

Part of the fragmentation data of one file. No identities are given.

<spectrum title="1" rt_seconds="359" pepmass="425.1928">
<mzs>60.385 63.234 63.723 66.390 69.369 99.195 147.276 173.724 292.364 304.257 340.534 363.696</mzs>
<intensities>41 43 41 43 48 54 48 49 49 100 51 50</intensities>
</spectrum>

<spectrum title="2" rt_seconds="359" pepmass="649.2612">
<mzs>60.442 67.539 95.549 141.347 149.447 157.749 220.056 387.740</mzs>
<intensities>71 65 54 62 66 71 100 84</intensities>
</spectrum>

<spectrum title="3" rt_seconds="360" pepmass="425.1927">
<mzs>79.967 215.779 215.805 325.777 379.151 404.947 425.189</mzs>
<intensities>13 62 34 14 32 13 100</intensities>
</spectrum>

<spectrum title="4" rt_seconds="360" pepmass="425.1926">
<mzs>51.051 173.990 177.119 189.904 220.065 233.294</mzs>
<intensities>88 68 75 72 100 78</intensities>
</spectrum>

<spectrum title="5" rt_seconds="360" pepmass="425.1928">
<mzs>52.076 60.003 157.946 271.217</mzs>
<intensities>86 78 100 94</intensities>
</spectrum>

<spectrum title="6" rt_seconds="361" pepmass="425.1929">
<mzs>52.060 54.073 215.786 215.807 304.257 344.820 425.192</mzs>
<intensities>19 19 100 22 23 20 28</intensities>
</spectrum>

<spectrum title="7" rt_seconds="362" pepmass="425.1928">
<mzs>94.936 97.977 220.049 334.285</mzs>
<intensities>75 75 100 90</intensities>
</spectrum>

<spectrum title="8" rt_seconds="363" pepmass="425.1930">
<mzs>70.639 74.223 91.273 118.719 121.799 220.051 410.049</mzs>
<intensities>71 74 100 88 82 99 90</intensities>
</spectrum>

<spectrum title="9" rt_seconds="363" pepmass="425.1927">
<mzs>59.020 90.125 165.142 165.862 337.239</mzs>
<intensities>92 86 95 100 88</intensities>
</spectrum>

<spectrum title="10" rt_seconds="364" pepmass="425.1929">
<mzs>89.060 100.130 156.958 215.794 378.389</mzs>
<intensities>39 17 17 100 19</intensities>
</spectrum>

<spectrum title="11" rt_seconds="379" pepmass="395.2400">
<mzs>83.326 86.752 89.268 91.196 109.669 185.570 220.037 288.328 321.931</mzs>
<intensities>63 62 61 54 62 61 100 64 75</intensities>
</spectrum>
